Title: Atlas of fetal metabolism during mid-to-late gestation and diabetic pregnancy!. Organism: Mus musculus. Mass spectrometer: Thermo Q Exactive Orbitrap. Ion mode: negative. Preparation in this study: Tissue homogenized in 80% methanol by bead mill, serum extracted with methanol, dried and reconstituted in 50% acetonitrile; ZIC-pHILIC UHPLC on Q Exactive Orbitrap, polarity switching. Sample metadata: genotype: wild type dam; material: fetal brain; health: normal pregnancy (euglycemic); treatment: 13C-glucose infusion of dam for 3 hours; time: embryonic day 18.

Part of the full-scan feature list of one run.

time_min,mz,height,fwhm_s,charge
18.38,80.0099,4.0e5,34,-
18.38,272.9197,4.0e5,24,-
18.38,96.9863,2.5e5,27,-
18.38,145.9813,2.3e5,27,-
18.50,408.8517,2.6e5,14,-
18.50,355.8700,2.6e5,14,-
18.56,416.8386,5.9e5,14,-
18.56,310.8752,5.8e5,17,-
18.56,350.8673,4.2e5,14,-
18.56,94.9911,4.1e5,45,-
18.61,204.9111,2.5e6,24,1
18.61,72.9679,1.4e6,10,-
18.61,244.9037,9.3e5,17,-
18.61,432.8122,3.8e5,14,-
18.61,366.8410,2.7e5,14,-
18.68,326.8488,4.0e5,17,-
18.68,448.7861,2.3e5,14,-
18.73,200.9397,1.1e6,34,1
18.73,260.8777,8.0e5,27,-
18.73,156.9498,7.5e5,38,-
18.73,342.8226,4.3e5,28,-
18.73,304.8672,2.3e5,27,-
18.79,154.9133,5.4e6,13,-
18.79,72.9679,5.3e6,13,-
18.79,101.0588,3.8e5,138,-
18.79,140.9374,3.2e5,38,-
18.84,138.9393,4.5e6,38,-
18.84,182.9293,2.6e6,34,1
18.84,282.8854,3.3e5,27,-
18.90,220.8851,4.9e6,27,1
18.90,276.8515,1.3e6,27,1
18.90,320.8408,9.1e5,27,1
18.90,358.7966,7.1e5,27,1
18.90,420.7966,3.7e5,27,-
18.90,116.9716,2.6e5,24,-
18.90,458.7522,2.3e5,35,-
18.90,116.9531,2.3e5,17,-
18.96,116.9575,2.8e7,38,1
18.96,160.9472,1.1e7,34,1
18.96,198.9031,9.2e6,27,1
18.96,236.8591,8.7e6,24,1
18.96,72.9679,7.1e6,31,-
18.96,139.9734,2.6e6,34,-
18.96,95.9838,2.2e6,38,-
18.96,336.8148,1.9e6,24,1
18.96,216.9137,1.7e6,27,1
18.96,298.8592,1.3e6,27,1
18.96,260.9036,1.0e6,27,1
18.96,292.8255,1.0e6,24,1
18.96,156.9114,8.6e5,27,-
18.96,254.8697,6.6e5,24,1
18.96,436.7702,6.3e5,24,-
18.96,172.9238,5.5e5,31,-
18.96,74.9660,5.3e5,38,-
18.96,374.7703,5.1e5,24,-
18.96,398.8146,3.7e5,24,1
18.96,438.7681,2.2e5,24,1
18.96,496.7076,2.1e5,55,-
18.96,414.7626,2.1e5,35,-
18.96,474.7260,2.1e5,52,-
19.02,116.9437,2.8e5,31,-
19.53,94.9911,5.2e5,28,-
20.11,204.9111,2.9e5,45,-
20.34,94.9911,6.1e5,48,-
20.69,94.9911,6.7e5,52,-
21.79,250.9457,2.3e5,175,-
22.19,172.9682,2.4e5,180,-
22.59,90.9694,2.1e5,183,-
22.65,122.9655,2.1e5,186,-
22.76,166.0522,1.9e6,186,-
22.81,116.9265,2.3e5,23,-
22.87,283.2621,9.8e5,26,1
22.87,311.1663,2.4e5,23,1
22.87,325.1816,2.2e5,23,1
22.92,172.9558,8.4e5,26,-
22.98,94.9787,1.9e6,37,-
22.98,170.9947,2.6e5,51,1
23.20,75.0069,3.9e5,40,-
23.25,128.9948,4.4e5,1411,-
23.67,94.9787,1.7e6,18,-
23.79,135.9430,9.3e5,121,1
24.39,75.0069,4.3e5,39,-
24.51,182.9587,2.1e5,57,-
24.69,75.0069,4.3e5,47,-
26.05,75.0069,4.1e5,150,-
